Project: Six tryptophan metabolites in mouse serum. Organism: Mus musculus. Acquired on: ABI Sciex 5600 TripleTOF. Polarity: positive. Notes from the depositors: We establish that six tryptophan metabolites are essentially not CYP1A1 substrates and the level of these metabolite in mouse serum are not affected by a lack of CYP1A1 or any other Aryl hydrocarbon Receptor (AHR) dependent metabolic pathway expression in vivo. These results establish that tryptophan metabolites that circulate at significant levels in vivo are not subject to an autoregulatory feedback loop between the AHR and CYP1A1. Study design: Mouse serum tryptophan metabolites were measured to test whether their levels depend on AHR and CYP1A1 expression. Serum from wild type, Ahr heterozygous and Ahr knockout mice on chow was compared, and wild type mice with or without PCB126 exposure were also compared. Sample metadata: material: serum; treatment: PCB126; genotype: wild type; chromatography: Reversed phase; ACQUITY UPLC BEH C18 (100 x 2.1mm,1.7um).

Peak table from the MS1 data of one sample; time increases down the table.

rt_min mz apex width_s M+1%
4.95 313.2353 3.2e2 14 -
4.95 229.1034 3.1e2 88 -
4.95 142.9629 3.1e2 145 -
4.95 116.0710 2.8e2 43 -
4.95 553.3224 2.7e2 14 -
4.95 145.9539 2.5e2 10 -
4.95 715.4743 2.4e2 19 -
4.95 194.1172 2.3e2 86 -
4.95 187.9235 1.9e2 14 -
4.95 110.9595 1.8e2 10 -
4.99 349.1832 1.9e3 7 -
4.99 358.1951 2.9e2 109 -
4.99 510.3344 2.5e2 38 -
4.99 460.2564 2.5e2 19 -
4.99 275.8892 1.5e2 10 -
5.03 316.1791 7.3e2 21 -
5.03 482.3040 2.6e2 48 -
5.07 245.1354 1.2e3 14 -
5.11 124.0836 6.4e2 10 -
5.11 601.4381 2.9e2 62 -
5.11 518.2999 2.6e2 12 -
5.15 426.3116 7.5e2 221 -
5.15 554.3607 5.7e2 88 -
5.15 785.5226 4.7e2 33 -
5.15 619.4021 4.3e2 7 -
5.15 423.2950 3.6e2 55 -
5.15 773.5602 3.6e2 12 -
5.15 461.2693 3.3e2 29 -
5.15 543.3976 3.0e2 45 -
5.15 742.5016 3.0e2 33 -
5.15 687.4782 2.9e2 36 -
5.15 721.4672 2.8e2 31 -
5.15 640.4362 2.7e2 45 -
5.15 261.1316 2.3e2 55 -
5.15 365.2188 2.0e2 33 -
5.19 297.1434 4.0e2 14 -
5.19 702.4982 2.2e2 36 -
5.19 269.1002 2.1e2 14 -
5.19 473.2389 1.9e2 33 -
5.19 293.8549 1.7e2 33 -
5.23 311.1211 2.2e3 14 -
5.23 299.0445 1.4e3 14 -
5.23 188.0733 1.0e3 7 -
5.23 369.1952 3.6e2 135 -
5.27 275.1622 3.5e2 14 -
5.27 657.4333 2.5e2 95 -
5.27 301.0758 2.4e2 38 -
5.31 241.1045 2.2e3 10 -
5.31 183.1009 9.6e2 12 -
5.31 473.2698 4.8e2 38 -
5.31 362.2406 4.3e2 10 -
5.31 440.3206 3.9e2 33 -
5.31 373.1868 3.6e2 40 -
5.31 257.1012 2.8e2 29 -
5.31 556.4048 2.7e2 78 -
5.31 713.5035 2.6e2 17 -
5.31 165.0904 2.5e2 21 -
5.31 758.5307 2.3e2 24 -
5.31 313.9070 2.2e2 21 -
5.31 154.9661 2.0e2 62 -
5.31 300.1511 2.0e2 12 -
5.31 185.9242 2.0e2 29 -
5.31 469.3250 1.9e2 33 -
5.31 116.0708 1.8e2 26 -
5.31 61.0072 1.6e2 59 -
5.31 172.9562 1.5e2 17 -
5.31 131.9673 1.5e2 62 -
5.35 772.5178 5.0e2 26 -
5.35 392.2886 4.4e2 29 -
5.35 540.3793 4.3e2 36 -
5.35 513.3518 4.1e2 21 -
5.35 336.1310 3.3e2 12 -
5.35 393.2954 3.1e2 40 -
5.35 653.4435 3.1e2 24 -
5.35 679.4593 2.8e2 57 -
5.35 519.3089 2.7e2 21 -
5.35 280.1760 2.6e2 24 -
5.35 625.3770 2.4e2 24 -
5.35 497.3304 2.4e2 21 -
5.35 244.1230 2.4e2 38 -
5.35 138.9734 2.4e2 36 -
5.35 153.0527 2.1e2 21 -
5.35 56.0116 2.0e2 76 -
5.35 357.2224 2.0e2 21 -
5.35 77.9983 1.6e2 12 -
5.35 184.9850 1.6e2 26 -
5.43 584.3714 3.0e2 26 -
5.43 707.4510 2.4e2 33 -
5.43 702.4985 1.5e2 14 -
5.47 283.1144 6.3e2 40 -
5.47 299.1099 2.1e2 59 -
5.47 302.1662 2.1e2 17 -
5.47 461.2724 1.9e2 14 -
5.47 299.1820 1.6e2 26 -
5.51 378.1701 6.6e2 14 -
5.51 124.0840 5.6e2 12 -
5.51 393.1789 2.5e2 21 -
5.51 415.2651 2.2e2 14 -
5.51 479.3175 2.1e2 26 -
5.51 137.9634 1.2e2 14 -
